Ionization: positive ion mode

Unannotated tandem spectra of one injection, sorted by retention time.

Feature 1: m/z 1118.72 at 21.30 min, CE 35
m/z: 520.44 557.29 609.52 619.00 644.48 713.31 761.06 793.80 817.73 844.88 893.99 918.14 957.39 1026.68 1066.76 1099.73 1104.94
Relative: 5.2 5.7 20.2 30.6 3.6 4.5 26.8 14.3 13.3 20.3 10.1 22.9 3.7 16.0 20.6 11.6 100.0

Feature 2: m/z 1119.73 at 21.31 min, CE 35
m/z: 485.22 642.15 674.88 682.10 761.16 762.38 797.15 869.13 1027.56
Relative: 57.2 27.2 21.3 100.0 32.5 53.2 22.9 35.2 29.4

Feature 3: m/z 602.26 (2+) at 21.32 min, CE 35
m/z: 276.18 292.31 357.20 388.28 406.18 407.16 454.97 489.47 503.14 504.07 511.93 571.35 579.67 580.37 585.07 588.33 593.68 631.31 648.21 649.33 747.33 798.17 799.20 908.38 909.34 912.22 913.13 1023.19
Relative: 18.2 35.4 13.4 20.2 93.5 21.1 39.8 23.6 40.1 13.0 35.1 53.1 100.0 52.1 38.0 15.1 49.8 13.6 50.0 14.3 19.8 87.9 36.5 31.4 15.1 72.3 19.1 12.8

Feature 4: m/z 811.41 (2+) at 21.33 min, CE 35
m/z: 308.14 439.12 538.32 666.09 667.09 680.19 681.00 722.78 723.60 728.03 736.33 737.01 737.91 788.15 789.08 793.47 801.71 994.41 995.52 1065.39 1066.48 1164.53 1165.57 1166.54 1221.50 1222.56
Relative: 5.2 3.1 3.6 12.3 5.9 77.9 13.0 18.1 3.4 7.5 62.9 100.0 8.1 30.5 8.8 10.3 4.1 4.5 3.6 7.3 7.8 20.1 18.7 6.1 5.8 7.8

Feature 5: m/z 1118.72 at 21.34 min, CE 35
m/z: 430.16 430.95 510.46 647.34 675.83 761.03 785.75 998.25 1032.77 1041.05 1100.67
Relative: 21.9 12.0 43.2 15.1 66.5 11.0 22.4 41.0 100.0 48.4 36.9

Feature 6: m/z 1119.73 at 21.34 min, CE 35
m/z: 636.76 639.71 730.11 763.22 767.79 885.87 1008.69 1074.10 1101.79
Relative: 37.9 14.8 40.8 43.4 32.7 44.6 14.8 100.0 19.9

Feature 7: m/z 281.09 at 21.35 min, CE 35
m/z: 160.05 263.14
Relative: 100.0 3.6

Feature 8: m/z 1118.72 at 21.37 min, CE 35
m/z: 501.30 556.49 559.87 701.98 808.29 814.20 874.40 876.57 929.79 998.53 1006.64 1043.49 1044.46 1081.46 1098.78 1100.38
Relative: 5.5 23.5 21.9 7.9 15.9 9.5 17.0 3.0 10.8 32.2 18.4 38.8 15.8 26.4 100.0 13.1

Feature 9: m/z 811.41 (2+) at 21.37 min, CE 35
m/z: 666.29 680.12 680.96 722.45 723.11 727.84 736.66 737.47 788.17 788.90 793.03 794.01 801.76 994.39 1065.58 1066.44 1164.49 1165.61 1221.54 1222.53
Relative: 15.8 52.8 11.6 5.5 7.6 5.3 100.0 22.0 16.4 4.6 5.1 3.9 6.2 3.1 4.6 4.9 14.1 13.8 6.2 4.5

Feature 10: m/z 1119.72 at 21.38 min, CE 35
m/z: 352.23 476.30 796.56 910.27 927.45 965.65 988.28 1026.03 1043.87 1064.79 1101.54
Relative: 8.5 53.8 34.3 19.5 16.2 18.2 17.9 89.1 96.9 10.3 100.0

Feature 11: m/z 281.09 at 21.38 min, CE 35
m/z: 160.10 264.96
Relative: 100.0 6.8

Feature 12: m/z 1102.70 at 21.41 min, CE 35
m/z: 339.19 357.21 391.16 485.22 486.25 487.09 504.31 505.32 514.43 536.15 598.14 607.26 608.21 632.70 647.32 648.29 665.27 666.31 876.36 891.40 892.39 893.31 970.92 971.52 989.51 1044.43 1074.55 1084.47
Relative: 8.9 3.9 3.5 19.9 22.1 6.3 4.4 3.9 3.7 4.6 3.7 10.1 4.7 3.4 25.8 32.6 88.3 100.0 3.3 4.1 12.3 7.9 4.9 5.4 5.4 32.4 6.4 54.2

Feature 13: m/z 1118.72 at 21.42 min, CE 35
m/z: 475.06 502.27 650.23 729.98 738.28 815.25 932.31 1004.48 1019.53 1026.98 1042.83 1067.22 1078.65 1099.97
Relative: 33.6 19.8 12.7 17.9 28.9 36.8 26.5 42.0 19.8 18.4 100.0 75.5 87.3 49.2

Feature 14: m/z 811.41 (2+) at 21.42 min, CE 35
m/z: 665.91 666.58 680.13 681.00 722.38 723.09 728.01 736.67 737.44 787.89 788.62 793.18 794.06 1065.51 1066.52 1164.54 1165.54 1166.59 1221.53 1222.56
Relative: 6.6 8.4 43.9 12.6 5.2 10.0 3.8 100.0 19.6 7.4 11.4 5.8 6.3 6.1 5.2 11.8 15.5 3.8 5.1 5.3

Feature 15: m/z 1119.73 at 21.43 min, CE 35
m/z: 820.67 821.44 874.37 886.14 978.80 1008.58 1031.03 1045.21 1055.88 1085.48
Relative: 39.2 13.2 13.1 7.6 7.3 35.2 19.9 38.7 100.0 27.5

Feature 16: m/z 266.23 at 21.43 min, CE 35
m/z: 118.87 162.24 164.19 166.09 166.96 174.12 177.95 192.08 202.06 202.96 210.00 218.35 221.05 223.02 225.10 230.21 237.97 238.99 248.15 249.09 250.13 251.03
Relative: 3.3 3.2 3.0 18.0 11.5 9.4 3.2 3.3 62.6 4.4 3.1 3.3 3.4 5.2 9.9 3.1 100.0 3.3 7.2 11.4 16.0 56.2

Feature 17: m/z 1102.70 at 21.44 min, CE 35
m/z: 339.23 357.24 391.23 485.31 486.26 487.17 504.22 536.28 607.26 608.33 632.27 647.24 648.38 665.30 666.31 746.19 835.06 875.42 891.66 892.51 893.38 971.43 988.72 989.70 1043.48 1044.49 1083.56 1084.60
Relative: 7.3 3.8 4.6 26.7 19.4 4.2 7.7 6.4 10.2 7.5 4.3 32.0 21.9 100.0 71.4 3.4 3.2 4.3 7.1 15.5 4.3 6.3 3.3 4.8 8.7 19.3 12.8 39.9

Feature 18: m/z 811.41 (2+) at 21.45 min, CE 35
m/z: 308.21 665.70 666.44 680.19 680.98 722.79 723.51 727.67 728.59 736.72 737.48 787.98 788.58 793.17 794.04 801.77 994.45 1065.48 1066.56 1164.60 1165.60 1166.58 1221.53 1222.61
Relative: 3.2 3.5 11.1 49.8 12.7 15.2 3.6 4.2 3.1 100.0 31.9 6.5 22.3 5.0 9.5 3.8 4.1 6.2 6.2 12.3 17.7 4.1 4.1 5.1

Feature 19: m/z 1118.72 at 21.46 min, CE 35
m/z: 541.99 563.47 785.40 909.60 938.03 956.41 1033.48 1074.42 1088.09 1096.96 1102.00
Relative: 13.8 27.2 7.9 31.1 17.1 11.1 31.9 66.5 18.6 100.0 59.0

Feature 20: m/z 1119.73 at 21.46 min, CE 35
m/z: 684.30 925.54 956.48 970.43 1045.94 1083.40
Relative: 54.7 43.9 37.3 100.0 77.5 30.9

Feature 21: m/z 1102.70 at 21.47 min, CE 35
m/z: 339.08 340.21 373.23 485.30 486.33 487.27 504.39 505.45 514.14 607.33 608.25 632.07 647.24 648.19 665.23 666.27 746.49 835.08 891.58 892.42 893.43 971.38 989.35 1043.58 1044.37 1074.44 1083.90 1084.65
Relative: 7.9 3.3 4.1 20.1 19.9 6.0 6.1 3.8 4.2 11.2 8.2 3.7 29.8 34.3 94.1 100.0 7.4 7.6 6.4 15.9 6.9 11.9 8.7 9.1 25.6 7.1 19.3 49.8

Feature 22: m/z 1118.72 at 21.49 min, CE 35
m/z: 728.17 803.33 822.94 892.09 988.45 1029.76 1030.41
Relative: 6.9 10.1 47.5 41.8 6.2 37.5 100.0

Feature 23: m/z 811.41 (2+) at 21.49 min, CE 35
m/z: 308.24 665.80 666.42 679.77 680.50 722.75 727.75 728.60 736.64 737.45 788.25 789.10 793.21 794.01 801.67 994.46 995.54 1065.52 1066.52 1164.52 1165.56 1166.49 1221.59 1222.61 1223.51
Relative: 3.3 4.0 10.0 23.8 35.9 12.5 5.0 3.9 100.0 24.9 21.7 6.7 10.0 5.3 7.0 5.1 3.7 7.5 4.7 16.2 12.3 3.5 8.0 4.9 3.3

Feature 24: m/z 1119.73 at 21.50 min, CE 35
m/z: 348.19 497.30 885.53 893.20 893.98 931.73 943.43 986.73 1039.13 1064.98
Relative: 42.7 38.5 100.0 77.5 37.8 26.5 85.8 28.0 29.2 33.6

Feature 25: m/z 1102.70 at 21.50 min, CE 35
m/z: 339.23 391.26 485.28 486.24 487.26 504.43 514.35 536.19 598.57 607.27 608.30 647.23 648.40 665.27 666.28 834.50 891.27 892.37 893.30 970.51 971.51 988.35 989.50 1043.38 1044.44 1074.63 1083.59 1084.69
Relative: 9.0 3.9 22.4 19.6 3.3 3.2 3.7 3.2 5.0 8.8 4.9 29.1 19.2 100.0 57.7 4.1 5.2 14.4 5.5 4.2 6.8 3.3 4.5 8.1 21.8 3.2 23.7 31.8

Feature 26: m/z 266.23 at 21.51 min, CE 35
m/z: 138.18 166.00 167.09 173.92 202.06 225.02 237.94 248.29 249.13 250.35 251.03 252.14
Relative: 4.7 15.5 3.2 3.3 48.1 5.3 100.0 4.3 20.6 15.4 46.2 3.4

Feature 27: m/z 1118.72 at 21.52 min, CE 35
m/z: 460.58 848.39 855.48 894.16 898.71 901.97 941.39 1100.79
Relative: 55.2 82.0 61.0 54.8 48.4 41.7 100.0 74.5

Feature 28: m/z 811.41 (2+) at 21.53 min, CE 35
m/z: 666.20 666.97 680.15 680.97 722.72 723.55 727.74 728.60 736.35 736.99 737.90 788.19 788.97 793.11 793.99 801.65 995.62 1065.35 1066.60 1164.53 1165.55 1166.53 1221.54 1222.62
Relative: 15.1 3.7 54.9 13.5 13.9 4.0 5.1 3.1 50.9 100.0 6.8 19.9 4.4 7.6 4.9 4.6 3.8 6.2 6.9 14.6 13.8 4.3 9.7 6.5

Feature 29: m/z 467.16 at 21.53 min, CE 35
m/z: 179.12 308.09
Relative: 3.1 100.0

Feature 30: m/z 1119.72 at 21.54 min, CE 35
m/z: 448.05 569.68 642.14 713.10 911.75 981.53 989.29 996.58 1072.79
Relative: 49.7 49.5 100.0 70.1 17.0 54.5 21.0 18.4 49.8
